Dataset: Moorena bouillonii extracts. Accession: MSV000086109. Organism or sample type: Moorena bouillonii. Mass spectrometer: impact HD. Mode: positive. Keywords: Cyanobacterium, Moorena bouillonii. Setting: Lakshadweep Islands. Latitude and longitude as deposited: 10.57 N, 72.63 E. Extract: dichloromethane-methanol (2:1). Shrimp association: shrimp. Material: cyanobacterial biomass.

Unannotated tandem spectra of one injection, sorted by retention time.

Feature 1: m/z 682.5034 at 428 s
116.043 | 18 / 120.016 | 11 / 268.249 | 15 / 290.232 | 25 / 331.215 | 227 / 332.220 | 40 / 333.222 | 11 / 370.243 | 11 / 374.260 | 250 / 375.264 | 47 / 376.269 | 9 / 417.296 | 7 / 646.457 | 8 / 682.502 | 1000

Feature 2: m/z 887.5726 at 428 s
531.237 | 118 / 549.247 | 99 / 559.233 | 99 / 591.260 | 1000 / 592.263 | 385 / 593.265 | 88 / 607.255 | 134 / 608.262 | 195 / 609.270 | 566 / 610.273 | 219 / 869.558 | 111 / 870.566 | 69 / 885.555 | 286 / 887.570 | 308

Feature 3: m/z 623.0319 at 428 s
289.932 | 56 / 331.944 | 124 / 351.952 | 79 / 393.964 | 191 / 413.973 | 124 / 415.966 | 120 / 455.982 | 174 / 457.980 | 52 / 475.990 | 191 / 477.986 | 345 / 540.004 | 936 / 541.005 | 99 / 558.016 | 274 / 623.031 | 1000

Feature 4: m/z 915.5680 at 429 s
501.225 | 109 / 583.253 | 110 / 589.240 | 104 / 591.257 | 138 / 599.284 | 111 / 621.271 | 1000 / 622.275 | 353 / 623.272 | 104 / 638.273 | 241 / 639.281 | 623 / 640.284 | 246 / 897.557 | 192 / 898.559 | 120 / 915.565 | 498

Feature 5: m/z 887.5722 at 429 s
531.238 | 113 / 549.247 | 108 / 559.231 | 98 / 591.259 | 1000 / 592.263 | 449 / 593.265 | 82 / 607.255 | 120 / 608.262 | 197 / 609.270 | 527 / 610.273 | 203 / 869.562 | 116 / 870.563 | 66 / 885.558 | 240 / 887.571 | 292

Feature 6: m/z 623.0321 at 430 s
289.932 | 56 / 331.944 | 106 / 351.953 | 74 / 393.965 | 228 / 413.973 | 131 / 415.966 | 126 / 455.983 | 171 / 457.980 | 58 / 475.989 | 196 / 477.986 | 375 / 540.004 | 874 / 541.007 | 96 / 558.014 | 278 / 623.031 | 1000

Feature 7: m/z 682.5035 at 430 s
116.044 | 29 / 226.200 | 22 / 268.249 | 33 / 290.234 | 76 / 311.285 | 15 / 331.216 | 174 / 332.218 | 38 / 370.243 | 53 / 374.259 | 270 / 375.263 | 78 / 646.459 | 35 / 679.527 | 16 / 680.525 | 17 / 682.503 | 1000

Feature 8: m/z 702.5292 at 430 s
116.044 | 84 / 268.251 | 25 / 351.243 | 35 / 352.281 | 27 / 374.258 | 459 / 375.264 | 118 / 376.273 | 25 / 431.307 | 24 / 699.415 | 48 / 699.566 | 59 / 699.684 | 29 / 700.421 | 23 / 700.549 | 58 / 702.529 | 1000

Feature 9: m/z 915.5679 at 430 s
551.263 | 124 / 583.254 | 166 / 589.242 | 146 / 591.259 | 174 / 599.285 | 129 / 621.270 | 1000 / 622.277 | 400 / 637.273 | 123 / 638.277 | 262 / 639.282 | 736 / 640.283 | 287 / 897.555 | 243 / 898.556 | 135 / 915.565 | 575

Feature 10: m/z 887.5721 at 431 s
531.237 | 121 / 549.248 | 89 / 559.234 | 94 / 591.260 | 1000 / 592.263 | 400 / 593.267 | 93 / 607.256 | 90 / 608.261 | 195 / 609.270 | 495 / 610.273 | 194 / 869.562 | 105 / 870.564 | 67 / 885.557 | 181 / 887.570 | 267

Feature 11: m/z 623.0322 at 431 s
289.930 | 49 / 331.944 | 86 / 351.953 | 58 / 393.965 | 140 / 413.970 | 114 / 415.965 | 104 / 455.983 | 146 / 457.979 | 44 / 475.989 | 153 / 477.985 | 309 / 540.004 | 815 / 541.006 | 96 / 558.015 | 253 / 623.031 | 1000

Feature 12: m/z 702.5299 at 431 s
116.043 | 69 / 120.015 | 27 / 290.235 | 25 / 351.244 | 31 / 352.277 | 19 / 374.259 | 562 / 375.262 | 112 / 431.303 | 21 / 432.306 | 28 / 699.413 | 30 / 699.564 | 66 / 700.423 | 31 / 700.550 | 67 / 702.530 | 1000

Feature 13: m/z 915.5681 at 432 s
551.263 | 139 / 583.255 | 134 / 591.259 | 172 / 599.286 | 136 / 621.271 | 1000 / 622.274 | 454 / 623.270 | 136 / 637.266 | 167 / 638.273 | 245 / 639.281 | 843 / 640.285 | 266 / 897.558 | 270 / 898.563 | 182 / 915.566 | 625

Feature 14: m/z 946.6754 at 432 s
164.086 | 19 / 224.147 | 15 / 262.127 | 44 / 376.204 | 22 / 503.308 | 26 / 616.390 | 59 / 617.394 | 18 / 667.270 | 16 / 669.293 | 26 / 670.258 | 19 / 671.260 | 15 / 943.564 | 16 / 944.565 | 15 / 946.675 | 1000

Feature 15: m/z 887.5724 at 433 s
531.238 | 126 / 549.248 | 93 / 559.232 | 100 / 591.260 | 1000 / 592.263 | 397 / 593.267 | 92 / 607.254 | 83 / 608.263 | 185 / 609.270 | 539 / 610.273 | 192 / 869.562 | 101 / 870.562 | 65 / 885.556 | 162 / 887.571 | 237

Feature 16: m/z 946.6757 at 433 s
262.129 | 54 / 376.204 | 29 / 503.310 | 30 / 616.393 | 69 / 617.396 | 20 / 621.270 | 19 / 667.284 | 14 / 669.294 | 19 / 670.251 | 14 / 671.303 | 19 / 833.589 | 13 / 944.568 | 19 / 944.688 | 21 / 946.675 | 1000

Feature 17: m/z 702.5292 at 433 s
116.043 | 84 / 120.017 | 22 / 290.235 | 32 / 351.243 | 55 / 355.063 | 24 / 374.259 | 655 / 375.261 | 154 / 431.309 | 24 / 432.310 | 38 / 699.540 | 67 / 699.687 | 61 / 700.567 | 75 / 700.716 | 27 / 702.529 | 1000

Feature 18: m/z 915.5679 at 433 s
551.263 | 185 / 579.258 | 148 / 589.242 | 141 / 591.260 | 208 / 599.284 | 147 / 621.271 | 1000 / 622.276 | 345 / 623.270 | 140 / 637.275 | 146 / 638.275 | 203 / 639.281 | 774 / 640.285 | 332 / 897.559 | 249 / 915.568 | 686

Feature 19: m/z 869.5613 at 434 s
224.147 | 27 / 533.246 | 13 / 591.260 | 526 / 592.262 | 213 / 593.265 | 57 / 594.270 | 11 / 595.253 | 11 / 597.307 | 26 / 631.466 | 13 / 866.589 | 15 / 867.603 | 14 / 869.562 | 1000

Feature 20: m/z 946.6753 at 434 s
262.129 | 64 / 376.203 | 50 / 503.310 | 46 / 581.277 | 17 / 616.391 | 67 / 617.398 | 28 / 669.293 | 32 / 670.262 | 20 / 671.307 | 25 / 706.496 | 17 / 943.558 | 18 / 944.568 | 18 / 944.697 | 27 / 946.676 | 1000

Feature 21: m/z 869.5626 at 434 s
224.146 | 29 / 404.188 | 14 / 591.261 | 584 / 592.262 | 245 / 593.265 | 60 / 596.312 | 13 / 597.299 | 14 / 867.594 | 14 / 869.563 | 1000

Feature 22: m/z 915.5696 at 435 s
551.262 | 226 / 579.259 | 190 / 583.255 | 150 / 589.244 | 162 / 591.261 | 257 / 621.271 | 1000 / 622.274 | 376 / 637.275 | 218 / 638.273 | 255 / 639.282 | 900 / 640.286 | 306 / 897.557 | 219 / 898.558 | 159 / 915.569 | 671

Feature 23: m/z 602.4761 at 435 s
98.031 | 41 / 116.043 | 223 / 138.027 | 25 / 374.259 | 1000 / 375.263 | 231 / 376.267 | 31 / 599.464 | 29 / 599.537 | 37 / 599.630 | 20 / 600.529 | 25 / 602.474 | 101

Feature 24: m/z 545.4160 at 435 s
172.095 | 23 / 191.085 | 1000 / 192.089 | 125 / 209.097 | 23 / 223.115 | 37 / 267.107 | 38 / 545.416 | 131

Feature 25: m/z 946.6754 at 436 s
224.148 | 21 / 262.128 | 57 / 376.204 | 33 / 503.310 | 22 / 581.274 | 20 / 582.287 | 17 / 616.394 | 45 / 617.399 | 29 / 669.295 | 25 / 670.296 | 17 / 671.300 | 20 / 833.594 | 20 / 944.699 | 38 / 946.675 | 1000

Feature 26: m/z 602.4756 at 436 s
98.031 | 47 / 116.044 | 153 / 374.259 | 1000 / 375.263 | 247 / 376.265 | 35 / 599.538 | 22 / 602.474 | 114

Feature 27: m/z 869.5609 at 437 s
224.149 | 26 / 531.237 | 18 / 591.260 | 597 / 592.263 | 203 / 593.270 | 44 / 594.268 | 14 / 597.306 | 30 / 869.561 | 1000

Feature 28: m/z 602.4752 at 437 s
98.029 | 43 / 116.044 | 199 / 138.028 | 21 / 374.259 | 1000 / 375.262 | 237 / 376.266 | 42 / 599.534 | 27 / 602.476 | 84

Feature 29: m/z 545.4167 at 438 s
172.093 | 24 / 191.085 | 1000 / 192.089 | 125 / 209.099 | 21 / 223.113 | 38 / 267.106 | 41 / 545.414 | 106

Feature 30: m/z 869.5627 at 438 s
224.148 | 18 / 374.259 | 12 / 591.260 | 535 / 592.264 | 247 / 593.266 | 60 / 594.265 | 19 / 596.302 | 14 / 597.304 | 17 / 869.561 | 1000

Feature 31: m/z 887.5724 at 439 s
531.238 | 115 / 549.248 | 83 / 559.233 | 91 / 591.260 | 1000 / 592.263 | 377 / 593.266 | 83 / 607.254 | 51 / 608.262 | 157 / 609.270 | 482 / 610.273 | 178 / 869.561 | 99 / 870.564 | 65 / 885.557 | 105 / 887.571 | 236

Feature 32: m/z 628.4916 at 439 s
98.031 | 41 / 116.043 | 169 / 374.259 | 1000 / 375.262 | 262 / 376.264 | 28 / 628.491 | 108

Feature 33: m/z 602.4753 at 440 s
98.030 | 54 / 116.044 | 156 / 374.259 | 1000 / 375.262 | 226 / 376.263 | 34 / 602.475 | 81

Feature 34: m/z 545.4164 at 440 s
137.035 | 21 / 191.085 | 1000 / 192.088 | 105 / 209.097 | 45 / 223.115 | 30 / 262.130 | 22 / 267.106 | 37 / 542.563 | 48 / 543.471 | 20 / 543.562 | 24 / 545.415 | 134

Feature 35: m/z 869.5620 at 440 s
374.258 | 11 / 531.243 | 15 / 591.260 | 542 / 592.263 | 242 / 593.268 | 43 / 597.306 | 29 / 866.601 | 12 / 869.562 | 1000

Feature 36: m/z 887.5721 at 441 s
531.237 | 125 / 549.247 | 86 / 559.233 | 95 / 591.259 | 1000 / 592.263 | 397 / 593.266 | 80 / 607.255 | 54 / 608.262 | 161 / 609.270 | 481 / 610.273 | 182 / 869.561 | 97 / 870.565 | 63 / 885.558 | 105 / 887.571 | 237

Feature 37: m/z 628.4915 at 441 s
98.030 | 44 / 116.044 | 173 / 374.259 | 1000 / 375.263 | 257 / 376.265 | 26 / 628.491 | 106

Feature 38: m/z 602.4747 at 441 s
98.030 | 49 / 116.044 | 176 / 374.259 | 1000 / 375.262 | 237 / 376.265 | 30 / 602.475 | 81

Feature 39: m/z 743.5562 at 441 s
116.044 | 40 / 290.234 | 58 / 291.238 | 13 / 352.276 | 15 / 374.259 | 70 / 375.263 | 15 / 392.273 | 53 / 393.272 | 14 / 641.249 | 17 / 683.264 | 12 / 740.550 | 19 / 740.722 | 15 / 741.545 | 28 / 743.556 | 1000

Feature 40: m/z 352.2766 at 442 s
69.036 | 54 / 83.053 | 70 / 98.031 | 883 / 99.034 | 52 / 107.057 | 111 / 109.072 | 113 / 116.044 | 1000 / 121.076 | 73 / 123.088 | 101 / 158.096 | 79 / 181.066 | 78 / 235.114 | 50 / 251.070 | 183 / 293.123 | 94

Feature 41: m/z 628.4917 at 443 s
98.031 | 40 / 116.044 | 172 / 374.259 | 1000 / 375.262 | 254 / 376.265 | 31 / 628.491 | 108

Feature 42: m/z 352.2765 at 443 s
95.056 | 108 / 98.030 | 1000 / 99.033 | 51 / 111.089 | 77 / 116.044 | 692 / 117.046 | 89 / 121.075 | 60 / 123.090 | 185 / 140.082 | 82 / 251.068 | 83 / 252.071 | 67 / 293.124 | 72 / 294.129 | 59 / 295.134 | 57

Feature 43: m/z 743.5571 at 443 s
116.043 | 25 / 290.234 | 58 / 374.261 | 55 / 392.271 | 64 / 393.272 | 19 / 597.262 | 22 / 641.249 | 35 / 642.246 | 17 / 683.263 | 31 / 685.268 | 18 / 740.546 | 19 / 740.591 | 18 / 741.546 | 23 / 743.555 | 1000

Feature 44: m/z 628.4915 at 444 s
98.031 | 39 / 116.043 | 151 / 374.259 | 1000 / 375.263 | 246 / 376.265 | 33 / 628.491 | 98

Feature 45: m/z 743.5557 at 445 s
116.043 | 73 / 290.234 | 77 / 352.275 | 43 / 374.257 | 77 / 392.269 | 53 / 597.264 | 88 / 641.253 | 112 / 642.259 | 61 / 683.266 | 115 / 684.269 | 53 / 740.577 | 39 / 740.751 | 45 / 741.564 | 67 / 743.555 | 1000

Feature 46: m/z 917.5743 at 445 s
551.264 | 1000 / 552.268 | 536 / 553.272 | 167 / 579.261 | 172 / 591.259 | 662 / 592.260 | 298 / 609.269 | 414 / 621.271 | 548 / 622.273 | 219 / 638.273 | 215 / 639.280 | 931 / 640.285 | 376 / 915.569 | 528 / 917.576 | 809

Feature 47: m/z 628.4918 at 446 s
98.031 | 37 / 116.044 | 153 / 374.259 | 1000 / 375.263 | 258 / 376.266 | 27 / 628.491 | 96

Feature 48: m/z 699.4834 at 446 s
116.044 | 56 / 311.285 | 76 / 352.275 | 29 / 358.155 | 34 / 374.259 | 141 / 375.265 | 37 / 392.271 | 44 / 527.411 | 23 / 613.446 | 256 / 614.448 | 91 / 696.420 | 74 / 697.423 | 35 / 697.621 | 21 / 699.482 | 1000

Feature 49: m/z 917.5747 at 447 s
551.264 | 1000 / 552.268 | 538 / 553.273 | 178 / 579.259 | 151 / 591.259 | 304 / 609.271 | 261 / 621.270 | 455 / 622.272 | 146 / 637.267 | 149 / 638.276 | 153 / 639.281 | 846 / 640.284 | 295 / 915.572 | 426 / 917.578 | 759

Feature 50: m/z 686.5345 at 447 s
116.044 | 22 / 120.016 | 16 / 317.236 | 16 / 335.245 | 102 / 336.252 | 26 / 360.243 | 37 / 361.250 | 17 / 374.259 | 428 / 375.263 | 107 / 390.256 | 32 / 683.554 | 31 / 684.520 | 42 / 684.665 | 19 / 686.535 | 1000

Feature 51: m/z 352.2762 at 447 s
95.055 | 54 / 98.030 | 863 / 99.033 | 105 / 111.090 | 58 / 116.043 | 1000 / 121.073 | 55 / 123.090 | 61 / 140.083 | 73 / 181.063 | 57 / 235.080 | 75 / 251.065 | 87 / 252.071 | 65 / 265.127 | 72 / 293.122 | 55

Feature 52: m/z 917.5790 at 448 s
551.264 | 1000 / 552.270 | 626 / 553.271 | 141 / 591.260 | 224 / 609.267 | 140 / 621.269 | 334 / 622.275 | 153 / 637.273 | 118 / 638.273 | 160 / 639.282 | 824 / 640.286 | 380 / 830.576 | 121 / 915.571 | 341 / 917.581 | 777

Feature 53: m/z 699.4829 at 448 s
116.044 | 40 / 290.234 | 34 / 311.282 | 60 / 352.280 | 23 / 358.154 | 39 / 374.260 | 202 / 375.266 | 58 / 392.270 | 33 / 527.406 | 43 / 613.446 | 298 / 614.449 | 99 / 696.423 | 70 / 697.425 | 46 / 699.484 | 1000

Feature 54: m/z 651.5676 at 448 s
98.030 | 158 / 116.044 | 880 / 268.248 | 98 / 283.254 | 61 / 297.228 | 328 / 352.276 | 177 / 374.259 | 1000 / 375.261 | 207 / 573.290 | 93 / 608.420 | 129 / 633.307 | 95 / 648.520 | 831 / 649.371 | 69 / 649.521 | 429

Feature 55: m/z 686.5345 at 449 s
116.044 | 12 / 120.015 | 21 / 290.232 | 12 / 317.235 | 15 / 335.246 | 115 / 336.252 | 27 / 360.243 | 19 / 374.259 | 410 / 375.263 | 116 / 376.269 | 12 / 390.257 | 29 / 683.556 | 23 / 684.543 | 27 / 686.534 | 1000

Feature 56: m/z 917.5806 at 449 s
551.264 | 1000 / 552.268 | 496 / 553.273 | 126 / 579.259 | 95 / 591.261 | 113 / 607.259 | 103 / 609.271 | 118 / 621.270 | 239 / 622.276 | 105 / 638.272 | 142 / 639.282 | 707 / 640.286 | 263 / 915.572 | 234 / 917.581 | 617

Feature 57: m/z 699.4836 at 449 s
116.044 | 98 / 290.232 | 92 / 311.284 | 190 / 358.154 | 155 / 374.259 | 655 / 375.266 | 166 / 392.270 | 170 / 407.256 | 107 / 613.443 | 308 / 614.450 | 161 / 696.422 | 318 / 697.420 | 193 / 697.534 | 73 / 699.488 | 1000

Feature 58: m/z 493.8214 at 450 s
84.997 | 64 / 97.071 | 39 / 111.090 | 45 / 114.064 | 452 / 142.062 | 549 / 143.067 | 45 / 164.086 | 1000 / 165.088 | 100 / 192.083 | 253 / 220.080 | 155 / 248.114 | 84 / 276.113 | 90 / 320.133 | 242 / 321.135 | 48

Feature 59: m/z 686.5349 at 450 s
120.015 | 12 / 290.235 | 13 / 335.247 | 128 / 336.249 | 25 / 360.244 | 15 / 361.250 | 11 / 374.260 | 443 / 375.263 | 124 / 376.268 | 13 / 390.256 | 20 / 683.552 | 12 / 684.557 | 34 / 684.666 | 16 / 686.535 | 1000

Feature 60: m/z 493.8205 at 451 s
84.997 | 63 / 97.071 | 43 / 114.064 | 400 / 115.066 | 42 / 142.063 | 537 / 143.066 | 68 / 164.085 | 1000 / 165.089 | 115 / 192.083 | 176 / 220.080 | 133 / 248.113 | 70 / 276.110 | 70 / 320.134 | 215 / 321.137 | 43

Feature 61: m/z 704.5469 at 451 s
116.044 | 65 / 164.084 | 49 / 268.253 | 28 / 352.273 | 30 / 355.274 | 47 / 374.260 | 604 / 375.265 | 244 / 376.271 | 43 / 390.254 | 30 / 392.270 | 71 / 407.258 | 136 / 434.280 | 35 / 702.563 | 240 / 704.546 | 1000

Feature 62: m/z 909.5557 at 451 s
210.132 | 102 / 537.224 | 221 / 538.226 | 122 / 555.235 | 192 / 581.215 | 171 / 582.222 | 89 / 587.264 | 144 / 613.245 | 160 / 614.241 | 80 / 629.238 | 122 / 631.254 | 1000 / 632.258 | 378 / 907.541 | 84 / 909.552 | 718

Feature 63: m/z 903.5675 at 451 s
537.246 | 174 / 538.255 | 229 / 565.243 | 222 / 566.248 | 165 / 591.262 | 356 / 592.262 | 241 / 607.253 | 217 / 609.268 | 212 / 625.266 | 1000 / 626.270 | 355 / 631.254 | 234 / 885.559 | 149 / 901.554 | 202 / 903.564 | 820

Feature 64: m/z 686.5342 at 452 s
120.016 | 19 / 250.239 | 11 / 290.237 | 18 / 317.236 | 14 / 335.248 | 110 / 336.249 | 19 / 374.259 | 422 / 375.263 | 97 / 376.264 | 15 / 390.253 | 28 / 683.557 | 19 / 684.518 | 19 / 684.557 | 22 / 686.534 | 1000

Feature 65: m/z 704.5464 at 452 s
116.043 | 57 / 164.083 | 53 / 220.151 | 34 / 353.259 | 30 / 374.259 | 632 / 375.265 | 306 / 376.273 | 55 / 390.256 | 34 / 392.269 | 50 / 407.258 | 158 / 408.261 | 44 / 684.554 | 32 / 702.565 | 269 / 704.546 | 1000

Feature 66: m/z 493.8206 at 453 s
84.996 | 86 / 111.089 | 40 / 114.064 | 409 / 142.062 | 477 / 164.085 | 1000 / 165.089 | 173 / 192.083 | 226 / 220.080 | 108 / 238.109 | 55 / 248.113 | 108 / 276.109 | 110 / 305.175 | 59 / 320.133 | 250 / 333.169 | 41

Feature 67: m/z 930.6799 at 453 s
319.221 | 118 / 334.177 | 100 / 417.270 | 117 / 445.298 | 141 / 544.373 | 103 / 602.379 | 289 / 603.382 | 145 / 618.374 | 110 / 620.392 | 188 / 635.376 | 181 / 636.375 | 100 / 653.294 | 160 / 928.664 | 211 / 930.679 | 1000

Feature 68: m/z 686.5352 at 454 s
317.233 | 11 / 335.248 | 126 / 336.253 | 18 / 370.244 | 20 / 374.259 | 384 / 375.263 | 90 / 376.266 | 15 / 390.255 | 11 / 644.490 | 15 / 648.478 | 12 / 683.565 | 22 / 684.555 | 26 / 684.663 | 15 / 686.534 | 1000

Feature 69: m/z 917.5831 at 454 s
551.264 | 1000 / 552.269 | 579 / 553.274 | 135 / 579.258 | 84 / 607.258 | 81 / 621.272 | 157 / 622.275 | 57 / 638.274 | 99 / 639.282 | 622 / 640.285 | 241 / 830.572 | 104 / 831.578 | 56 / 915.570 | 171 / 917.583 | 694

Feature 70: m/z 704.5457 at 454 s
116.044 | 32 / 246.166 | 20 / 248.115 | 18 / 290.235 | 18 / 353.258 | 32 / 374.259 | 550 / 375.264 | 189 / 376.269 | 34 / 390.253 | 20 / 392.270 | 18 / 407.259 | 65 / 434.282 | 25 / 702.564 | 135 / 704.544 | 1000

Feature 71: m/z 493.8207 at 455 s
84.996 | 77 / 111.995 | 59 / 114.065 | 481 / 142.062 | 497 / 143.068 | 40 / 164.086 | 1000 / 165.088 | 91 / 192.083 | 191 / 220.080 | 146 / 248.114 | 73 / 276.110 | 112 / 305.172 | 56 / 306.179 | 43 / 320.133 | 251

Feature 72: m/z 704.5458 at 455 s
116.044 | 22 / 120.016 | 23 / 148.049 | 17 / 164.084 | 19 / 246.167 | 37 / 353.257 | 44 / 374.259 | 628 / 375.264 | 209 / 376.269 | 29 / 390.254 | 19 / 407.258 | 64 / 434.280 | 21 / 702.565 | 135 / 704.545 | 1000

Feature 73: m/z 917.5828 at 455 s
551.264 | 1000 / 552.269 | 583 / 553.271 | 152 / 579.258 | 59 / 607.254 | 72 / 621.271 | 134 / 622.271 | 70 / 638.274 | 91 / 639.281 | 568 / 640.285 | 238 / 830.574 | 107 / 831.580 | 60 / 915.570 | 140 / 917.582 | 625

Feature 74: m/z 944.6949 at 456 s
206.134 | 122 / 304.178 | 108 / 334.177 | 144 / 366.169 | 124 / 431.284 | 298 / 459.313 | 122 / 545.356 | 135 / 558.384 | 137 / 616.390 | 291 / 617.398 | 236 / 632.391 | 113 / 634.403 | 135 / 649.391 | 197 / 944.695 | 1000

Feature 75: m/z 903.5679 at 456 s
537.244 | 204 / 538.253 | 324 / 565.244 | 325 / 581.275 | 187 / 591.258 | 232 / 607.256 | 204 / 609.267 | 215 / 624.259 | 192 / 625.264 | 1000 / 626.272 | 421 / 627.274 | 189 / 631.252 | 379 / 885.556 | 267 / 903.568 | 875

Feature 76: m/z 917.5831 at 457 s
224.148 | 55 / 551.264 | 1000 / 552.268 | 540 / 553.273 | 139 / 579.259 | 68 / 607.254 | 88 / 621.272 | 142 / 638.274 | 82 / 639.282 | 541 / 640.285 | 225 / 830.575 | 101 / 831.576 | 64 / 915.566 | 104 / 917.582 | 548

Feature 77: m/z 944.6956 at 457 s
206.134 | 90 / 304.179 | 85 / 334.177 | 126 / 366.171 | 129 / 431.283 | 250 / 459.315 | 130 / 544.370 | 101 / 558.386 | 85 / 616.391 | 273 / 617.398 | 184 / 632.388 | 98 / 634.401 | 103 / 649.391 | 228 / 944.694 | 1000

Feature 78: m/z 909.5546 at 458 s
210.130 | 64 / 537.223 | 261 / 538.227 | 81 / 555.237 | 201 / 556.238 | 66 / 581.214 | 189 / 587.262 | 124 / 613.242 | 150 / 614.244 | 100 / 629.237 | 65 / 631.254 | 1000 / 632.256 | 427 / 633.259 | 96 / 909.554 | 740

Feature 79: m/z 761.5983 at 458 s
101.042 | 11 / 116.043 | 22 / 216.072 | 17 / 284.145 | 18 / 352.273 | 15 / 374.262 | 25 / 407.261 | 9 / 575.306 | 20 / 576.308 | 15 / 758.589 | 16 / 758.747 | 13 / 759.597 | 22 / 759.753 | 11 / 761.598 | 1000

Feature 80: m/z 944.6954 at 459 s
206.134 | 105 / 308.138 | 89 / 334.178 | 135 / 366.171 | 122 / 431.282 | 239 / 459.314 | 156 / 545.360 | 97 / 558.388 | 105 / 616.393 | 324 / 617.397 | 193 / 632.388 | 119 / 634.405 | 144 / 649.389 | 208 / 944.695 | 1000

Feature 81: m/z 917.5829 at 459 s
224.148 | 90 / 551.264 | 1000 / 552.270 | 608 / 553.273 | 154 / 579.256 | 74 / 607.255 | 75 / 621.270 | 212 / 622.275 | 76 / 638.274 | 95 / 639.281 | 612 / 640.286 | 261 / 830.570 | 118 / 915.574 | 111 / 917.583 | 647

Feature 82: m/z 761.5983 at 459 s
116.043 | 28 / 216.071 | 21 / 248.062 | 12 / 283.131 | 9 / 284.138 | 13 / 285.138 | 9 / 352.273 | 9 / 374.263 | 20 / 575.299 | 24 / 576.305 | 15 / 758.581 | 16 / 758.747 | 12 / 759.583 | 22 / 761.598 | 1000

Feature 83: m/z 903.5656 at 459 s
537.244 | 184 / 538.254 | 281 / 565.244 | 263 / 591.261 | 186 / 592.265 | 127 / 607.258 | 199 / 624.263 | 138 / 625.268 | 1000 / 626.269 | 496 / 627.279 | 156 / 631.255 | 502 / 885.559 | 175 / 886.555 | 141 / 903.566 | 799

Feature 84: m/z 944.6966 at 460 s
206.133 | 94 / 308.136 | 87 / 334.177 | 133 / 366.171 | 128 / 431.284 | 217 / 459.316 | 117 / 544.369 | 88 / 558.387 | 102 / 616.393 | 285 / 617.398 | 167 / 632.388 | 113 / 634.404 | 110 / 649.392 | 202 / 944.695 | 1000

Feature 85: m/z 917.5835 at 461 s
224.148 | 142 / 551.264 | 1000 / 552.269 | 561 / 553.273 | 154 / 579.261 | 82 / 607.255 | 73 / 621.269 | 234 / 622.274 | 108 / 638.273 | 104 / 639.282 | 683 / 640.284 | 255 / 830.574 | 109 / 915.568 | 65 / 917.582 | 659

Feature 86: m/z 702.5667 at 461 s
116.043 | 83 / 148.051 | 181 / 246.168 | 316 / 290.234 | 81 / 316.249 | 86 / 374.258 | 1000 / 375.265 | 575 / 376.272 | 102 / 390.256 | 156 / 407.258 | 313 / 408.263 | 90 / 434.284 | 141 / 684.554 | 85 / 702.564 | 672

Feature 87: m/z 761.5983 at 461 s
98.031 | 8 / 101.042 | 9 / 116.044 | 14 / 216.070 | 27 / 284.138 | 12 / 352.279 | 11 / 374.258 | 14 / 576.309 | 11 / 758.606 | 12 / 758.702 | 8 / 758.757 | 10 / 759.593 | 21 / 759.753 | 10 / 761.599 | 1000

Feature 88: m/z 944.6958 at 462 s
206.134 | 139 / 333.242 | 92 / 334.177 | 141 / 366.172 | 143 / 431.282 | 309 / 459.316 | 152 / 545.358 | 130 / 558.386 | 110 / 616.394 | 280 / 617.398 | 194 / 632.388 | 120 / 634.403 | 153 / 649.391 | 228 / 944.695 | 1000

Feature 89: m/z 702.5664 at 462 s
148.050 | 184 / 246.169 | 354 / 290.234 | 115 / 316.250 | 89 / 374.259 | 1000 / 375.266 | 715 / 376.270 | 192 / 390.255 | 148 / 392.269 | 147 / 407.258 | 501 / 408.260 | 136 / 434.283 | 113 / 684.556 | 96 / 702.566 | 855

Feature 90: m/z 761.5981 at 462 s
116.044 | 10 / 216.069 | 27 / 248.063 | 10 / 284.141 | 9 / 374.258 | 10 / 576.304 | 8 / 577.308 | 6 / 758.583 | 11 / 758.664 | 6 / 758.756 | 12 / 759.593 | 10 / 759.671 | 10 / 759.755 | 8 / 761.597 | 1000

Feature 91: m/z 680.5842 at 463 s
116.043 | 55 / 142.097 | 50 / 153.107 | 31 / 170.133 | 37 / 184.151 | 99 / 198.166 | 111 / 212.185 | 125 / 219.194 | 60 / 226.201 | 154 / 237.206 | 62 / 268.251 | 1000 / 269.253 | 217 / 311.283 | 34 / 374.258 | 90
